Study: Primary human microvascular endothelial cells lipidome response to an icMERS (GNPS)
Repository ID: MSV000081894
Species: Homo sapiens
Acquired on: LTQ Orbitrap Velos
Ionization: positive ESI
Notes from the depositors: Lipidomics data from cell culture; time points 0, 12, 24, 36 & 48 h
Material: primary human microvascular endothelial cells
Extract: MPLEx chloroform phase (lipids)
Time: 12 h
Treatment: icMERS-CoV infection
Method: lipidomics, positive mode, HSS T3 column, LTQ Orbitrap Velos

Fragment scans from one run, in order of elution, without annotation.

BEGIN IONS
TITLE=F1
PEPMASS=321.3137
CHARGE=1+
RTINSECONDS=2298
95.0850 8
97.1006 11
109.1008 8
111.0800 2
111.1164 7
121.1007 4
123.1165 5
125.1321 2
135.1165 5
137.1322 3
149.1321 4
163.1477 3
303.3039 19
321.3140 100
END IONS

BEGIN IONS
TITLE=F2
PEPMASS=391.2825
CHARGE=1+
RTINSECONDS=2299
113.1228 30
149.0277 100
163.2108 2
167.0459 21
195.2259 1
261.0075 17
278.2342 3
279.1448 84
289.3544 1
293.3669 1
335.3396 2
373.3638 12
374.2347 1
END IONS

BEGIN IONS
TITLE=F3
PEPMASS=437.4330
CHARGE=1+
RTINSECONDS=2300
95.0746 37
97.0986 33
109.0888 71
111.1063 41
123.0981 70
125.1124 56
137.0924 54
151.1177 100
165.1367 58
179.1622 39
191.1408 36
193.1953 70
401.4126 73
419.3813 99
END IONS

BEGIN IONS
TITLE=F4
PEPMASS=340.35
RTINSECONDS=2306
95.0717 2
150.1738 2
213.1883 2
227.2083 2
228.2050 2
241.2415 2
242.2039 3
256.2733 3
270.3208 3
303.3336 4
304.3349 9
305.3069 47
322.3657 16
323.3191 100
END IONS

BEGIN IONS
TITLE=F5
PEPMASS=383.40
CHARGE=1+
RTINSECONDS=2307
137.1159 7
155.1529 6
271.2116 7
285.3326 15
309.3485 11
311.3396 10
323.2462 23
327.2198 14
338.3170 24
347.3550 10
354.4037 7
355.4242 68
365.3241 100
366.2531 13
END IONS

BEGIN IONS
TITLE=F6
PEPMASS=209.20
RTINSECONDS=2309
97.1171 1
100.1355 5
139.0555 7
149.0250 82
153.1211 3
163.1449 3
167.0571 58
170.0530 2
173.2243 3
191.0637 100
192.0277 2
209.1964 3
END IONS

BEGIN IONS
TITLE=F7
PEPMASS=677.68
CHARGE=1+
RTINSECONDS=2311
128.9950 4
184.0729 100
185.0759 18
237.2391 3
328.7801 4
360.3969 4
363.8328 3
395.2675 24
663.0422 4
END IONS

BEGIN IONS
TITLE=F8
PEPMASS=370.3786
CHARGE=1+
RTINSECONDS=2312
97.1008 3
106.0858 3
109.1006 2
135.1173 2
282.3168 2
284.3306 12
310.3091 10
314.1865 10
324.3253 10
325.3289 16
326.3386 2
340.3565 5
342.3725 6
352.3567 100
END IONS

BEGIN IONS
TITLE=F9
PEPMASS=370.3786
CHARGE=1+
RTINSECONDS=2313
106.1308 2
113.1115 1
212.1439 2
254.2447 1
282.2980 1
298.2993 1
310.3496 7
311.2592 1
314.3369 8
325.3978 7
335.2177 2
352.3952 100
353.3497 16
355.1559 6
END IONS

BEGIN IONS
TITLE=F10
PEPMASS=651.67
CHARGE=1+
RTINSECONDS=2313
91.0536 2
93.0695 1
95.0849 2
105.0692 1
109.1007 2
117.0696 1
119.0857 2
123.1166 1
131.0854 2
184.0731 4
483.1909 10
511.2301 1
539.2534 100
595.3167 51
END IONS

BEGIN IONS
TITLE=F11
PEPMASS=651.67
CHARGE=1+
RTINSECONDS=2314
312.3332 23
313.3355 40
326.3956 2
340.2975 3
341.3688 2
539.2547 9
540.2843 3
575.6539 1
591.4850 1
593.8414 2
595.3360 100
596.3197 27
633.6396 4
634.5262 2
END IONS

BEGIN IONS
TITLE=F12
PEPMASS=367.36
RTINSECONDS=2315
123.0842 8
137.1680 7
191.2018 5
227.1919 7
241.2645 9
255.2523 7
269.2357 13
283.3417 12
297.2935 7
311.3124 18
331.3918 17
349.3601 100
350.3793 8
367.3549 25
END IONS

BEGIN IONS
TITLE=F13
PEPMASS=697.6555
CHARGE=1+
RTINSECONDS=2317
227.2626 20
255.2935 30
283.3147 25
305.3553 16
340.1581 23
384.4727 22
599.6491 37
637.6858 31
638.5878 32
639.5266 36
679.6747 78
680.4613 100
681.4507 15
689.3293 14
END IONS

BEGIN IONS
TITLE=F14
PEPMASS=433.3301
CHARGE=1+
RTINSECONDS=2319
85.0697 23
127.0582 34
141.1476 25
148.9905 6
167.0465 6
275.0374 27
289.0945 22
293.1274 46
307.1595 30
321.1316 5
375.4132 6
377.1812 100
415.4059 32
416.3899 5
END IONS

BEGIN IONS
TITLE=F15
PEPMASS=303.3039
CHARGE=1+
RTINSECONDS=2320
81.1136 28
95.1283 34
109.1288 31
121.0996 45
135.1570 95
149.1655 100
163.1699 81
177.2204 58
191.2274 47
205.2128 45
219.1912 43
221.2135 34
233.2726 41
247.2472 45
END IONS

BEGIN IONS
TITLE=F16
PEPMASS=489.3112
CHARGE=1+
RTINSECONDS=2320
265.0617 1
321.1240 19
376.2118 4
377.1863 100
432.2731 1
433.2474 26
433.3029 1
489.3051 2
END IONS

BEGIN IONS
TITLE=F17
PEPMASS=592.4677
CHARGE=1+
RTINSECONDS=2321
104.1065 100
124.9994 4
184.0729 22
592.4684 63
END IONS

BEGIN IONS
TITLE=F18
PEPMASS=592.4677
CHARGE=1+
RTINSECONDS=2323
184.1257 13
237.1504 7
515.4521 7
530.7737 7
531.7952 8
532.6066 21
533.5256 7
534.5944 21
536.4703 29
537.3217 7
547.5408 11
557.5396 9
574.5684 100
575.5491 48
END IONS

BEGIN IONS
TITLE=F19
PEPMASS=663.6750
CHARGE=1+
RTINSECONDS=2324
90.9390 3
173.1631 2
173.1774 2
184.0729 29
185.0770 7
213.2680 2
259.1628 3
287.7961 3
289.9813 3
439.2015 17
493.7922 2
495.2642 100
551.3294 80
607.3951 27
END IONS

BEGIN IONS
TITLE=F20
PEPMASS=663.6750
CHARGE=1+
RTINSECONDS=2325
184.0643 2
338.4050 1
551.4433 13
552.3620 1
603.6124 1
605.5916 2
607.4053 100
608.4434 6
628.6843 2
645.5120 8
646.6477 4
647.5508 1
655.1124 1
END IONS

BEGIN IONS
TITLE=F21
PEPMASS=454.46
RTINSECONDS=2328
239.2853 6
267.3168 3
315.2426 3
329.2854 3
391.4020 3
394.2830 14
408.4329 3
409.4851 4
419.4852 5
422.4303 10
423.4283 4
436.4387 31
437.4144 100
454.4592 55
END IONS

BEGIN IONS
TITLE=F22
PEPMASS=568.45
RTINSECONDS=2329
102.0909 3
104.1066 4
105.1099 1
123.1165 19
184.0729 1
213.1847 2
311.2937 12
328.3203 3
368.3514 100
394.3673 5
568.4549 18
END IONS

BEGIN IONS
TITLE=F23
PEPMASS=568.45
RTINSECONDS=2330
123.0816 2
213.2497 1
241.0402 1
311.2906 4
328.3762 3
368.3755 100
369.3535 10
394.4834 3
450.5069 2
550.4349 2
551.4025 3
END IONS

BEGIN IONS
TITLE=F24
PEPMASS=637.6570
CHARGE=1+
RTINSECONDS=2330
135.0804 15
163.0748 14
337.0255 11
346.1257 16
393.0830 10
401.1869 12
402.1898 41
403.1934 33
457.2487 9
458.2547 45
459.2546 40
524.2687 8
525.1862 49
581.2422 100
END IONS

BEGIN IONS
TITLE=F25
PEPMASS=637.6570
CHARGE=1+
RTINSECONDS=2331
312.3015 11
326.2951 100
326.9300 6
458.0382 4
459.2868 6
525.3400 7
579.5350 5
580.4390 5
581.2626 96
582.2244 19
619.5300 12
620.5413 5
628.8393 8
629.5898 5
END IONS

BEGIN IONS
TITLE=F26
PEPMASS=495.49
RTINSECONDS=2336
208.1392 7
325.2853 4
383.3815 4
421.4254 6
436.4485 4
437.4605 5
439.2136 35
440.3098 8
448.4438 59
449.4723 8
459.5224 10
477.4186 79
478.4443 100
479.5281 6
END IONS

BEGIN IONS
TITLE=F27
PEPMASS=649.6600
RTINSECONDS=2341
95.0850 8
101.9081 7
184.0728 100
187.8061 7
210.7823 8
220.9329 7
253.1199 6
312.3261 12
351.2616 6
402.1467 7
537.2695 9
577.2370 6
637.1894 7
643.2886 7
END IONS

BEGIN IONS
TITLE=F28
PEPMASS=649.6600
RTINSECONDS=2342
184.1389 5
293.3242 2
312.3275 100
313.1270 2
340.1336 4
537.3177 2
566.5176 3
573.4968 2
589.6831 3
591.5691 3
593.4160 6
594.4094 3
631.5386 9
632.4611 5
END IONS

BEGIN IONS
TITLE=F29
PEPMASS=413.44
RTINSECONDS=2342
123.1166 6
171.0047 8
189.0154 17
203.1421 7
245.1530 14
269.0782 4
301.1399 100
302.1425 14
324.3341 8
335.0773 4
339.1186 4
353.3585 5
395.3311 14
395.4077 14
END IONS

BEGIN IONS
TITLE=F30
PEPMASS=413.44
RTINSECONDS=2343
245.2095 15
246.9633 9
269.0457 9
287.2918 9
301.0896 45
329.3487 10
353.3538 15
357.3012 27
366.3925 10
367.4035 14
371.2899 11
377.4016 10
395.3767 100
396.4152 51
END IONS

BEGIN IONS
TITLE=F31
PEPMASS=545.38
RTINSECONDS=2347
433.4375 10
471.4122 12
487.5351 13
488.6819 21
489.3226 100
499.3905 8
500.3631 58
501.2707 7
503.4299 6
509.5344 7
510.4576 10
526.5370 5
527.5032 98
528.5485 18
END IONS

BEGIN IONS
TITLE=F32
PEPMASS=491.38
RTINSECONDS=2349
123.0763 8
137.1296 3
151.1893 5
165.2041 4
293.2411 4
379.1961 4
431.4834 10
433.4693 11
435.3463 14
449.4223 3
455.5066 11
473.4806 100
474.3192 9
483.2055 4
END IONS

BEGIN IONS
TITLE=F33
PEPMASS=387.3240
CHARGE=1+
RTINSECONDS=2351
149.0858 1
173.1011 8
177.2231 1
201.0946 100
203.2539 1
217.2484 2
219.1010 10
243.1729 4
261.1399 1
331.2074 6
352.2707 2
369.2872 8
370.3186 7
END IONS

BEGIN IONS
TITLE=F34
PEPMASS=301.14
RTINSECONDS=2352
201.0541 14
203.2162 20
205.2495 24
227.2688 24
240.2133 79
241.1717 14
243.1393 24
245.0566 40
255.3195 56
263.8572 13
265.2493 13
282.3000 95
283.2349 100
284.2467 19
END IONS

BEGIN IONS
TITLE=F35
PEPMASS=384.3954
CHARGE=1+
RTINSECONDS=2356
149.1843 3
217.2272 5
245.1908 3
255.1014 3
259.2885 6
273.2620 3
311.3239 6
324.3526 47
325.3204 3
329.1766 12
339.3315 5
357.1976 3
367.3967 100
368.3595 20
END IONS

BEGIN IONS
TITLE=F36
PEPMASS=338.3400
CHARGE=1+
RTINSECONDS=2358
97.1008 2
163.1279 3
170.1519 3
184.1859 3
198.2095 3
212.1565 4
226.1927 4
240.2289 5
254.2174 5
268.1798 4
282.3470 3
303.2928 45
321.3119 100
338.3427 11
END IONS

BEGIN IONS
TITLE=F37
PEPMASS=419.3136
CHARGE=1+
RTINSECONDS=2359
71.0708 6
85.0834 20
127.1077 62
141.1347 6
149.0014 19
181.0845 2
261.0488 9
275.0573 100
279.1712 4
289.0533 10
293.1339 24
307.1560 3
363.1862 5
401.3245 14
END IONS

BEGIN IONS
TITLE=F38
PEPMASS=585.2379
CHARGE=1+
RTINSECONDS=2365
211.1939 21
339.9620 14
475.4385 1
529.3680 2
538.4071 1
565.7766 1
566.9376 9
568.1046 100
END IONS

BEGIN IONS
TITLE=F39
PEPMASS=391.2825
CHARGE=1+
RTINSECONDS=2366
71.0904 14
109.1127 2
113.1101 31
149.0142 100
151.1327 2
167.0282 23
261.0549 15
279.1339 92
279.7367 3
307.2353 2
321.3335 2
335.3069 4
363.2024 3
373.3521 16
END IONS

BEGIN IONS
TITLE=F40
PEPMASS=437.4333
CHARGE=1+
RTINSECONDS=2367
95.1079 37
97.1173 38
109.1035 75
111.0939 45
123.1050 55
125.0922 49
137.1008 51
151.1421 95
165.1803 53
179.1717 30
191.1812 27
193.1862 64
401.4102 53
419.4189 100
END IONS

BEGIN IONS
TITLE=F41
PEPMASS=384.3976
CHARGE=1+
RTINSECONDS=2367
97.1005 2
134.8487 2
143.0717 2
153.8811 2
178.1331 2
184.1691 2
298.3088 4
310.3096 31
323.3298 100
328.3561 10
338.3757 6
341.9570 2
366.3719 78
END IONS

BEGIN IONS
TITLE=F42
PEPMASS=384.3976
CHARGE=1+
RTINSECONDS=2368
310.3534 3
323.3566 31
366.4066 100
367.3361 11
END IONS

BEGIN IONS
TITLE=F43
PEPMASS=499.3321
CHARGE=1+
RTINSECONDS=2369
387.2072 19
443.2699 100
499.3320 15
END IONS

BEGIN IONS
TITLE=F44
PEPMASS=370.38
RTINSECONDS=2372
95.0849 2
97.1008 2
106.0856 4
109.1010 3
113.0594 2
282.3138 3
300.2862 4
300.3261 7
324.3242 4
325.3297 7
340.3538 3
342.3716 9
342.8683 2
352.3564 100
END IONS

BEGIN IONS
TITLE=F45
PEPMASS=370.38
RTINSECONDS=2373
113.1420 4
131.1251 3
205.9701 1
227.1108 1
271.3322 2
296.3456 1
303.9167 1
314.3626 6
325.3995 6
328.2795 1
338.2064 1
352.4037 100
353.3000 14
355.0906 12
END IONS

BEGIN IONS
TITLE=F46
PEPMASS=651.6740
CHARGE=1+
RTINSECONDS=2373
91.0538 2
95.0848 3
105.0693 1
131.0848 1
145.1016 1
184.0735 3
363.1727 2
483.1917 13
493.2126 4
511.2196 2
539.2533 100
549.2736 10
595.3163 49
605.3367 9
END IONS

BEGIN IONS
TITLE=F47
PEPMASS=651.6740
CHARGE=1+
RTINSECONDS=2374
326.3652 100
340.3557 1
341.3870 2
539.2772 9
540.3398 2
593.6263 1
595.3585 78
596.3541 18
605.3842 16
606.4186 3
633.7349 4
634.6912 1
END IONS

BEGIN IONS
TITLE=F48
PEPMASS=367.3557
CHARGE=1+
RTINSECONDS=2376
83.1169 5
125.1481 4
137.1535 4
139.1543 4
213.1711 7
227.2761 8
241.2952 9
255.2267 11
269.3004 13
283.2645 14
297.3065 10
331.3474 12
349.3392 100
350.2589 6
END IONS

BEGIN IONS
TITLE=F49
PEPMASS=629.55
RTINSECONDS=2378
315.3765 56
339.2935 3
341.3386 100
342.3547 18
343.3292 10
345.3799 8
490.5023 10
491.5291 3
517.4945 24
518.5704 8
571.6175 3
583.6067 2
611.6523 11
612.5830 14
END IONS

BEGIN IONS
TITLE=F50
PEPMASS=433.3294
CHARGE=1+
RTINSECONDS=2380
127.0715 90
141.1261 100
149.0798 8
167.0878 5
261.2516 1
275.0844 92
275.7253 2
289.0973 75
292.3427 3
293.1733 60
306.0750 1
307.1871 44
377.0370 3
415.3492 8
END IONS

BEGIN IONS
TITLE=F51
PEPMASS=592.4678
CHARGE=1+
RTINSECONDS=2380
104.1066 100
124.9995 4
184.0731 22
574.4584 1
592.4690 65
END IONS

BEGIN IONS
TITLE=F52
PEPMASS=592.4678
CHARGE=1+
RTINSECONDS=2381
184.1256 17
480.3032 7
515.4674 15
531.4409 9
532.5671 13
533.5610 22
534.5907 11
536.3756 28
547.5865 16
556.6998 9
557.4990 8
574.5382 100
575.5862 30
583.7466 8
END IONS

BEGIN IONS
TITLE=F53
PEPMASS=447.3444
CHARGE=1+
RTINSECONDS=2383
141.1032 79
149.0548 8
177.1276 4
287.3575 4
289.1860 100
305.3279 5
307.2239 33
321.2393 4
389.4803 9
391.2714 40
411.4112 5
429.4096 75
430.3103 10
431.1039 7
END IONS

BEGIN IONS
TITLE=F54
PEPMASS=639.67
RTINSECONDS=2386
313.2646 17
326.3863 63
353.3151 19
527.3622 8
551.3226 12
555.0223 8
565.5500 11
576.7092 13
580.9673 8
582.4733 12
583.4422 100
584.4880 27
621.5439 69
622.6237 29
END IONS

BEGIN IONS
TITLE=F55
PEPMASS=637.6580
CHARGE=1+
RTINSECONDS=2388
312.3407 19
326.3822 100
458.3347 1
525.3740 2
563.4227 2
579.6677 1
580.6376 3
581.3392 34
582.2972 5
619.6983 5
620.6045 2
629.3215 4
END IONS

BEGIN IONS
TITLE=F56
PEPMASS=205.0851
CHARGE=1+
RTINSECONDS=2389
107.0825 1
121.1263 1
143.9890 2
145.1676 1
149.1163 100
163.8965 1
177.1572 3
END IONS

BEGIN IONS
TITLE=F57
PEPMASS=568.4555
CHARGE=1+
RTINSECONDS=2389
95.0851 1
102.0909 8
104.1066 1
123.1166 21
311.2937 25
328.3202 2
368.3514 100
394.3670 6
568.4550 5
END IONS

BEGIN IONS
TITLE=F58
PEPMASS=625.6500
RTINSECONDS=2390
91.0535 3
93.0694 1
95.0845 3
97.1003 2
105.0693 49
109.1011 1
119.0487 2
119.0852 1
121.1013 2
203.1797 2
312.3248 51
313.3282 100
314.3316 50
339.2882 11
END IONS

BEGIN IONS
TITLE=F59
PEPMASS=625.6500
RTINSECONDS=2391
313.3765 100
314.3418 53
339.3159 9
569.3180 2
607.5074 4
END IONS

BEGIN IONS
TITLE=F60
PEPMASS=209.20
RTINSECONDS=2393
109.1381 2
139.1587 3
149.0367 82
153.0865 2
167.0247 58
173.1868 2
182.2368 6
191.0601 100
END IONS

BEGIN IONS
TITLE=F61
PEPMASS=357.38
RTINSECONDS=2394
99.0018 10
124.1120 21
171.1120 100
203.1394 44
232.1687 18
295.8139 10
301.3272 20
327.3447 26
339.3439 77
END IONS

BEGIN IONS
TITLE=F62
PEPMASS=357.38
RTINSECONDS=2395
171.1418 28
203.1834 22
231.2701 8
245.2139 6
265.2812 5
283.2440 9
296.9055 8
301.3590 9
302.1668 10
311.3128 5
315.2855 6
339.3838 54
340.4043 10
357.3826 100
END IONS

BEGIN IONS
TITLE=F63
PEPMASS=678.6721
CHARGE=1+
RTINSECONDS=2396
123.0798 5
133.0854 8
184.0728 100
185.0772 13
227.1993 8
291.2304 8
340.0049 28
365.3046 5
384.9926 5
398.3969 5
482.6953 7
549.4977 5
670.1017 5
672.7220 5
END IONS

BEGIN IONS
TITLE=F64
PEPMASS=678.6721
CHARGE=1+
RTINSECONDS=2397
184.1400 8
294.1576 3
312.3257 100
339.9482 7
493.3824 2
619.5500 3
620.6093 5
622.3569 5
642.5508 4
643.6605 4
660.6566 16
661.4701 31
662.5034 5
667.7062 4
END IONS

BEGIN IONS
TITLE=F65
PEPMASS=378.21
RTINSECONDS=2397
95.0847 55
97.0639 100
102.8636 48
111.0793 58
139.0387 52
173.1429 38
256.2970 40
290.8025 45
348.3221 93
350.3752 53
END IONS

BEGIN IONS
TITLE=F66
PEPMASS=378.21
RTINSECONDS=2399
95.1149 14
97.1306 32
113.1465 20
115.1308 30
123.1566 27
191.1697 18
223.2551 11
238.0644 11
248.2543 25
322.2299 27
342.4178 13
343.2734 19
360.3103 100
361.2535 43
END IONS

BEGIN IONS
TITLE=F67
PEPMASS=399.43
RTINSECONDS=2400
129.1134 4
199.0443 14
231.2176 31
255.1479 19
273.2691 13
299.1681 100
300.0799 7
314.3627 3
339.3263 19
340.1135 3
343.3347 4
369.4446 8
381.3347 29
382.4270 7
END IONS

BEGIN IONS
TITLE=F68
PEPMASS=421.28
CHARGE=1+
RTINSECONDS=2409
151.1731 8
193.1824 8
277.1294 13
308.1317 12
309.1802 56
350.0719 38
351.2521 15
363.3963 8
365.2623 8
375.4439 8
376.2572 40
385.3578 9
403.3558 100
404.3440 32
END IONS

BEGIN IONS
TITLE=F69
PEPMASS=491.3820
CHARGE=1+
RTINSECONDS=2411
149.1374 4
151.1704 3
205.2374 2
321.3347 2
379.3701 3
403.3228 3
417.3209 3
431.3853 8
433.4355 15
435.2870 13
445.4520 6
446.3338 3
473.4362 100
474.4883 7
END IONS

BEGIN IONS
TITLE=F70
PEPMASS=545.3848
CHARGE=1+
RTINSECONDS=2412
319.3741 6
403.4047 6
415.0463 7
459.2654 14
471.4034 10
487.5273 14
489.3297 100
499.4696 17
500.3941 97
501.4594 6
502.4258 10
509.4652 10
527.4949 90
528.4056 22
END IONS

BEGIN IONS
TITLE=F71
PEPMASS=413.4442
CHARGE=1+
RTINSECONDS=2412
95.0849 7
111.0435 5
123.1172 7
171.0048 12
189.0154 27
203.1426 6
215.1432 4
217.1213 5
245.1533 6
301.1398 100
302.1452 11
338.3741 4
395.3269 8
395.4034 8
END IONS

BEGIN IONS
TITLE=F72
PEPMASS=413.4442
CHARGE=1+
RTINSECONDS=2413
245.1360 11
269.2325 9
287.1743 12
301.2941 27
329.2243 10
339.2846 7
353.3908 13
357.3106 22
358.3327 6
367.4153 7
368.4440 8
371.3587 10
395.3539 100
396.4341 44
END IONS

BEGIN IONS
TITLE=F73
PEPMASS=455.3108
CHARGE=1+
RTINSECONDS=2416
183.2322 11
239.2081 15
245.1395 19
287.1147 32
315.2364 31
329.2267 27
385.3794 10
395.1627 11
397.2252 13
399.3091 31
413.4678 28
427.3900 11
437.4925 100
438.3987 70
END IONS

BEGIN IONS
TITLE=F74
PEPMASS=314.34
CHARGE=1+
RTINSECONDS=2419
296.3715 100
297.3203 4
END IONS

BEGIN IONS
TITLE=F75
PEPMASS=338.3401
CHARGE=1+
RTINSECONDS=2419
97.1177 3
111.0967 3
163.1605 3
170.1781 3
177.1759 2
198.1129 4
212.2171 3
226.2521 5
240.2221 5
254.2563 5
268.2904 5
282.2754 5
303.3267 49
321.3251 100
END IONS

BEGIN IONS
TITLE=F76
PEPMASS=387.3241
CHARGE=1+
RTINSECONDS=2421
149.1524 1
173.0864 10
187.1575 1
201.1123 100
201.9170 2
217.1578 3
219.1624 10
233.2683 1
243.1964 6
331.2124 12
352.4014 2
369.3726 6
370.3202 4
END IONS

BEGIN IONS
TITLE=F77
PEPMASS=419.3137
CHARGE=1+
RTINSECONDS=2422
113.1249 7
127.1057 52
148.9882 29
181.1339 3
261.1763 11
265.2823 2
275.1403 100
289.2166 11
293.1895 18
307.3346 3
321.2917 3
361.3846 2
363.3016 5
401.3214 18
END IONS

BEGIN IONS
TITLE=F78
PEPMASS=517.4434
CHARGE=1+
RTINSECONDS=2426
251.2056 2
363.3311 15
364.3225 1
405.3368 100
406.3317 3
445.4460 5
461.3200 1
499.4651 3
500.4633 2
502.4438 12
END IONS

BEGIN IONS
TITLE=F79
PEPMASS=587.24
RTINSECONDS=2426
211.2337 17
213.1974 4
250.1794 49
340.1951 4
342.1503 12
458.3584 6
527.6219 3
529.4584 3
531.5103 4
551.4150 3
568.4144 6
569.6077 42
570.2565 100
578.8509 4
END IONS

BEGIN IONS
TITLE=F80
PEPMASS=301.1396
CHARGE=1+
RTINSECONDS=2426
179.8743 1
240.2315 4
245.0784 2
282.3158 2
301.1400 100
END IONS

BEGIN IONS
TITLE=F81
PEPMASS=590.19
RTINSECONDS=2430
199.1344 5
309.2494 12
323.3894 6
460.4024 6
529.2715 8
530.4467 22
531.5400 19
532.5720 12
544.7679 9
545.5081 10
555.3346 6
571.6658 41
572.5975 73
573.4214 100
END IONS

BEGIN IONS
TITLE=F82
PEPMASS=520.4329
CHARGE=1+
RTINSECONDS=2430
98.8520 25
99.0455 27
123.1172 37
185.1532 40
227.2000 100
264.2648 54
278.9908 27
280.3250 25
323.9384 24
342.7217 26
358.8917 27
407.3245 66
408.3290 70
498.7241 25
END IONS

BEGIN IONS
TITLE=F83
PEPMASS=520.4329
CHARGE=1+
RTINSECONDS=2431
197.1047 8
227.1773 11
406.4205 7
407.4355 34
408.4195 27
446.3944 7
464.4041 15
474.4897 7
475.3473 11
484.5042 8
485.5075 15
502.4710 100
503.3614 62
505.4767 9
END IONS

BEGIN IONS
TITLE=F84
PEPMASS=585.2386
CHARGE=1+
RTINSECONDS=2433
340.0178 13
566.1558 2
568.1523 100
END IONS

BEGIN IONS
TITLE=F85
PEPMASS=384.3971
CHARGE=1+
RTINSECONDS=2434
90.9614 2
97.1004 2
147.0536 3
272.2956 3
299.9326 3
310.3098 42
323.3300 60
324.3617 8
328.3561 13
338.3777 3
342.3715 10
348.0419 3
354.3771 4
366.3719 100
END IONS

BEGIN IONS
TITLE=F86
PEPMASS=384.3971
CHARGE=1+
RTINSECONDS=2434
310.3275 3
323.3622 16
324.3188 2
328.3845 5
338.3439 1
349.3653 1
366.4061 100
367.4316 14
END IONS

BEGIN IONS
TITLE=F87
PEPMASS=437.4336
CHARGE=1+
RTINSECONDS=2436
95.0850 43
97.1006 69
109.1007 100
111.1164 75
123.1164 78
125.1320 32
127.1114 17
137.1321 51
149.1320 19
151.1477 74
165.1633 26
191.1788 21
193.1946 14
381.2905 19
END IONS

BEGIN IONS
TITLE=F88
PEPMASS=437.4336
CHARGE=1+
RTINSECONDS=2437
109.0920 54
111.1146 36
123.1294 50
125.1393 39
137.1426 35
151.1420 87
165.1784 42
179.2143 25
191.1641 27
193.1906 47
381.4017 31
393.4103 23
401.4680 42
419.4355 100
END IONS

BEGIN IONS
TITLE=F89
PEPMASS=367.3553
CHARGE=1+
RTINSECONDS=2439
125.1435 4
137.1761 5
171.2168 4
185.1832 4
199.2371 7
213.1565 8
227.1458 9
241.1625 11
255.1534 13
283.3228 16
311.3245 13
331.3557 13
349.3550 100
350.3558 6
END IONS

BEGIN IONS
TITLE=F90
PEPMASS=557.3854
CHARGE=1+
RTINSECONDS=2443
109.1015 2
123.0803 4
123.1157 4
137.0968 2
171.1351 2
239.0836 5
295.1455 6
312.7819 2
333.1238 7
389.1861 43
427.2377 7
445.2485 100
483.3023 4
501.3105 15
END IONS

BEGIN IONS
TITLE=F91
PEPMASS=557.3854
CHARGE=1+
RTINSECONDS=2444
209.2443 3
292.1269 18
293.1880 3
445.3214 7
475.4776 6
483.3268 2
499.4626 3
501.2701 100
502.1819 3
521.4111 2
538.7224 5
539.5257 25
540.5549 35
548.8766 5
END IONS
